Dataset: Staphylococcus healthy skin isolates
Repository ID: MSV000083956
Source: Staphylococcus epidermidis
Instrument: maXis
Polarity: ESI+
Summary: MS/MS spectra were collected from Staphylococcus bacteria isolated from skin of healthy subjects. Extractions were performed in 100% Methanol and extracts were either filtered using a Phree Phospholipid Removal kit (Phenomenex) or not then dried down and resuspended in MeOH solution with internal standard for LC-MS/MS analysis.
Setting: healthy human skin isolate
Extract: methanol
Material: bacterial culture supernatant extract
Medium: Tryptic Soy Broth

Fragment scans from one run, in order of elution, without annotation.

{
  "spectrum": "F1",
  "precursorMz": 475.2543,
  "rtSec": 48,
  "peak_mz": [181.096, 203.102, 229.154, 231.094, 231.167, 232.171, 242.182, 245.093, 246.097, 247.127, 262.102, 360.136, 472.243, 473.227],
  "intensity": [19, 5, 37, 5, 100, 15, 6, 51, 8, 24, 5, 6, 10, 7]
}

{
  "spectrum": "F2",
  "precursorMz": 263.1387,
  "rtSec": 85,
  "peak_mz": [131.056, 147.114, 157.131, 158.138, 185.127, 188.069, 189.067, 213.123, 226.153, 244.113, 244.164, 245.095, 245.165, 263.137],
  "intensity": [3, 9, 57, 8, 21, 3, 3, 5, 5, 4, 40, 4, 5, 100]
}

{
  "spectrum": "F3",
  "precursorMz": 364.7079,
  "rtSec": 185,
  "peak_mz": [104.056, 116.071, 118.084, 125.073, 129.102, 193.110, 197.093, 199.121, 228.149, 229.153, 230.149, 239.104, 256.136, 260.052],
  "intensity": [7, 10, 6, 6, 6, 6, 6, 9, 8, 100, 13, 6, 30, 6]
}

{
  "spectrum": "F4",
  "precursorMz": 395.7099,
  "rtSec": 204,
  "peak_mz": [116.071, 136.072, 166.061, 211.143, 229.152, 230.157, 233.130, 237.133, 245.124, 252.148, 261.119, 286.186, 350.215, 376.200],
  "intensity": [13, 10, 10, 9, 100, 20, 15, 25, 12, 8, 12, 9, 20, 20]
}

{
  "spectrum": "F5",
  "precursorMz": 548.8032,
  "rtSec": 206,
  "peak_mz": [171.151, 199.145, 217.133, 229.151, 230.113, 231.099, 235.143, 245.113, 263.138, 270.182, 298.207, 337.223, 342.183, 546.358],
  "intensity": [20, 21, 17, 15, 98, 38, 12, 100, 23, 15, 14, 14, 14, 14]
}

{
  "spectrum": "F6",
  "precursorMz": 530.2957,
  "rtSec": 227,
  "peak_mz": [127.091, 132.104, 195.113, 229.154, 230.117, 230.160, 244.127, 245.113, 256.144, 283.154, 302.146, 326.201, 413.668, 530.297],
  "intensity": [10, 17, 11, 100, 19, 17, 31, 11, 13, 12, 17, 14, 10, 70]
}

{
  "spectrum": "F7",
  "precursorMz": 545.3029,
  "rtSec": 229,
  "peak_mz": [116.068, 136.082, 173.123, 183.147, 201.127, 228.138, 229.155, 230.109, 253.115, 263.127, 264.141, 294.178, 326.206, 383.230],
  "intensity": [53, 20, 18, 36, 18, 21, 100, 19, 18, 40, 24, 18, 23, 22]
}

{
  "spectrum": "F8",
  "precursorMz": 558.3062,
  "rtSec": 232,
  "peak_mz": [120.081, 151.049, 215.138, 217.125, 219.112, 229.146, 236.138, 237.134, 263.138, 264.134, 265.136, 360.198, 361.198, 409.243],
  "intensity": [9, 12, 35, 16, 21, 19, 72, 14, 10, 100, 20, 31, 9, 9]
}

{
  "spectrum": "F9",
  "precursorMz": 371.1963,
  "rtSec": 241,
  "peak_mz": [142.083, 148.059, 163.059, 204.135, 211.167, 224.157, 229.153, 231.125, 232.106, 259.125, 275.106, 324.043, 329.189, 333.201],
  "intensity": [31, 30, 17, 33, 15, 14, 100, 36, 23, 16, 18, 15, 22, 13]
}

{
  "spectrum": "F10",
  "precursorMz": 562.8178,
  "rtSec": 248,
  "peak_mz": [118.089, 171.145, 183.111, 199.103, 199.148, 208.107, 227.103, 229.153, 230.119, 245.131, 285.116, 342.182, 344.181, 455.262],
  "intensity": [23, 13, 13, 15, 18, 11, 23, 60, 11, 13, 13, 18, 100, 19]
}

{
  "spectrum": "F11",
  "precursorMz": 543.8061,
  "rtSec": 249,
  "peak_mz": [116.070, 143.109, 206.070, 207.115, 229.155, 244.131, 245.095, 261.132, 296.103, 326.213, 388.203, 489.229, 495.236, 505.251],
  "intensity": [92, 19, 18, 18, 100, 20, 20, 47, 21, 30, 23, 19, 18, 23]
}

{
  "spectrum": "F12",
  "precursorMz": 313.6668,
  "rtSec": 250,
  "peak_mz": [116.072, 117.073, 160.046, 178.057, 183.148, 188.044, 206.053, 207.060, 211.142, 273.136, 274.142, 277.216, 295.222, 301.129],
  "intensity": [41, 15, 21, 25, 16, 16, 28, 21, 18, 100, 25, 15, 23, 41]
}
